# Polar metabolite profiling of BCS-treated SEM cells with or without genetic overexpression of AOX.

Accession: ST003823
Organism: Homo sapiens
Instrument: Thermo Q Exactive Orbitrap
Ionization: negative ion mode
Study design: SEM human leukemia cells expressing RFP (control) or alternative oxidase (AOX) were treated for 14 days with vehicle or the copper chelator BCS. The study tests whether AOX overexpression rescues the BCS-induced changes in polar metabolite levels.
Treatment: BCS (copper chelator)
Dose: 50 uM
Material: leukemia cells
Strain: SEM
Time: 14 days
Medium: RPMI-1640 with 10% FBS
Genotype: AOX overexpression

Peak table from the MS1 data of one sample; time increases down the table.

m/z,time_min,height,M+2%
182.010,2.59,6.9e4,-
161.046,2.59,6.7e4,-
302.990,2.59,6.0e4,-
728.563,2.59,5.6e4,-
422.944,2.59,5.6e4,-
381.981,2.61,5.7e5,13
149.000,2.62,2.9e5,-
148.999,2.62,2.1e5,-
185.112,2.62,1.5e5,-
262.974,2.62,1.2e5,-
96.977,2.62,7.1e4,-
163.985,2.62,5.6e4,-
88.040,2.62,5.5e4,-
337.331,2.62,5.3e4,-
173.046,2.64,6.6e4,-
138.990,2.64,6.2e4,-
372.066,2.64,6.0e4,-
398.970,2.64,5.5e4,-
311.296,2.64,4.9e4,-
120.009,2.67,3.7e5,-
99.045,2.67,8.0e4,-
123.045,2.67,7.6e4,-
96.999,2.67,6.7e4,-
518.931,2.67,5.1e4,-
136.994,2.69,1.2e6,-
178.984,2.69,4.6e5,-
135.971,2.69,1.1e5,-
133.016,2.69,7.4e4,-
228.205,2.69,6.3e4,-
371.066,2.71,1.4e5,-
221.945,2.71,5.1e4,-
88.004,2.72,1.4e5,-
127.004,2.72,8.4e4,-
151.001,2.72,8.4e4,-
130.017,2.72,8.4e4,-
103.040,2.72,6.9e4,-
271.228,2.72,6.2e4,-
169.123,2.72,5.4e4,-
179.000,2.74,5.2e5,-
83.014,2.74,2.3e5,-
179.057,2.74,2.1e5,-
149.044,2.74,1.3e5,-
284.956,2.74,8.5e4,-
89.027,2.74,8.0e4,-
113.024,2.74,7.6e4,-
178.924,2.74,7.2e4,-
173.018,2.74,7.0e4,-
435.033,2.74,5.9e4,-
115.004,2.74,5.3e4,-
499.924,2.74,5.2e4,-
227.021,2.74,4.9e4,-
115.040,2.77,3.8e5,-
143.071,2.77,3.1e5,-
192.067,2.77,2.1e5,-
260.034,2.77,2.1e5,-
440.955,2.77,1.1e5,-
155.108,2.77,7.8e4,-
218.985,2.77,7.6e4,-
154.087,2.77,6.9e4,-
126.905,2.77,6.3e4,-
145.014,2.77,6.2e4,-
261.937,2.79,9.3e5,-
171.066,2.79,1.8e5,-
413.942,2.79,1.3e5,-
123.008,2.79,9.7e4,-
96.977,2.79,8.0e4,-
508.945,2.79,7.7e4,-
137.940,2.79,7.0e4,-
238.128,2.79,6.5e4,-
126.012,2.82,8.0e5,36
549.950,2.82,1.2e5,-
116.014,2.82,1.0e5,-
310.003,2.82,8.8e4,-
389.986,2.82,7.8e4,-
222.894,2.82,7.2e4,-
223.134,2.82,6.9e4,-
742.541,2.82,6.9e4,-
258.921,2.82,6.8e4,-
767.547,2.82,6.2e4,-
429.022,2.84,8.7e4,-
520.071,2.84,2.1e5,-
200.002,2.84,1.1e5,-
179.976,2.84,9.8e4,-
151.998,2.84,7.7e4,-
262.940,2.84,6.8e4,-
303.497,2.84,6.1e4,-
154.015,2.84,5.8e4,-
86.025,2.84,5.6e4,-
138.990,2.84,5.5e4,-
194.007,2.84,5.2e4,-
449.970,2.87,2.7e5,-
178.929,2.87,2.5e5,-
469.956,2.87,2.4e5,-
135.002,2.87,2.1e5,-
148.946,2.87,1.7e5,-
223.980,2.87,1.4e5,-
157.051,2.87,1.4e5,-
166.040,2.87,1.1e5,-
149.045,2.87,9.5e4,-
221.082,2.87,8.2e4,-
153.979,2.87,7.9e4,-
117.056,2.87,7.0e4,-
179.017,2.87,6.2e4,-
136.017,2.87,5.2e4,-
265.163,2.87,5.1e4,-
794.560,2.87,5.0e4,-
260.028,2.89,4.6e5,-
447.022,2.89,5.0e4,-
519.068,2.89,6.9e5,-
122.007,2.89,5.2e5,-
120.009,2.89,4.0e5,-
149.000,2.89,2.8e5,-
222.973,2.89,1.4e5,-
167.989,2.89,1.1e5,-
151.005,2.89,1.1e5,-
152.035,2.89,6.9e4,-
244.985,2.89,6.0e4,-
370.973,2.89,6.0e4,-
195.004,2.92,4.9e5,-
179.989,2.92,4.1e5,-
148.989,2.92,2.8e5,-
137.036,2.92,1.6e5,-
484.927,2.92,1.5e5,-
95.980,2.92,1.5e5,-
470.949,2.92,1.4e5,-
536.095,2.92,1.3e5,-
541.050,2.92,1.3e5,-
115.004,2.92,8.4e4,-
424.962,2.92,6.4e4,-
173.018,2.92,6.3e4,-
253.145,2.92,4.9e4,-
468.953,2.94,1.1e6,-
446.907,2.94,7.2e4,-
122.995,2.95,4.0e5,-
149.994,2.95,3.1e5,-
577.123,2.95,1.5e5,-
260.530,2.95,1.4e5,-
225.981,2.95,1.1e5,-
521.065,2.95,7.5e4,-
123.902,2.95,7.3e4,-
371.017,2.95,6.3e4,-
223.070,2.95,5.9e4,-
280.983,2.95,5.0e4,-
298.997,2.95,4.8e4,-
366.351,2.96,9.7e4,-
366.970,2.97,8.9e5,-
190.054,2.97,2.4e5,-
135.945,2.97,1.7e5,-
442.932,2.97,1.5e5,-
98.025,2.97,1.1e5,-
750.550,2.97,1.1e5,-
178.051,2.97,1.0e5,-
194.987,2.97,8.9e4,-
306.965,2.97,8.3e4,-
163.985,2.97,8.2e4,-
173.118,2.97,7.7e4,-
450.970,2.97,6.9e4,-
239.140,2.97,5.9e4,-
517.979,2.97,5.6e4,-
124.994,3.00,3.3e5,-
714.927,3.00,1.7e5,-
121.983,3.00,1.3e5,-
122.033,3.00,1.2e5,-
133.087,3.00,1.1e5,-
219.969,3.00,9.3e4,-
127.040,3.00,6.9e4,-
167.038,3.00,6.8e4,-
118.030,3.00,5.9e4,-
221.155,3.00,5.8e4,-
221.022,3.00,5.6e4,-
172.106,3.00,5.4e4,-
235.943,3.00,4.9e4,-
353.049,3.02,7.3e5,-
162.993,3.02,1.8e5,-
122.002,3.05,4.3e5,-
148.988,3.05,3.2e5,-
179.055,3.05,2.7e5,-
149.042,3.05,1.8e5,-
354.053,3.05,1.8e5,-
533.992,3.05,1.5e5,-
180.999,3.05,1.2e5,-
199.982,3.05,9.5e4,-
218.985,3.05,8.0e4,-
116.014,3.05,7.0e4,-
194.006,3.05,5.4e4,-
408.004,3.05,5.2e4,-
492.876,3.07,1.6e5,-
500.920,3.07,1.1e5,-
159.103,3.07,9.7e4,-
117.056,3.07,8.7e4,-
116.035,3.07,8.4e4,-
143.035,3.07,6.9e4,-
397.947,3.10,3.6e5,-
178.930,3.10,2.0e5,-
415.007,3.10,2.0e5,-
368.966,3.10,8.5e4,-
155.071,3.10,8.0e4,-
165.988,3.10,7.1e4,-
174.997,3.10,6.8e4,-
522.853,3.10,6.6e4,-
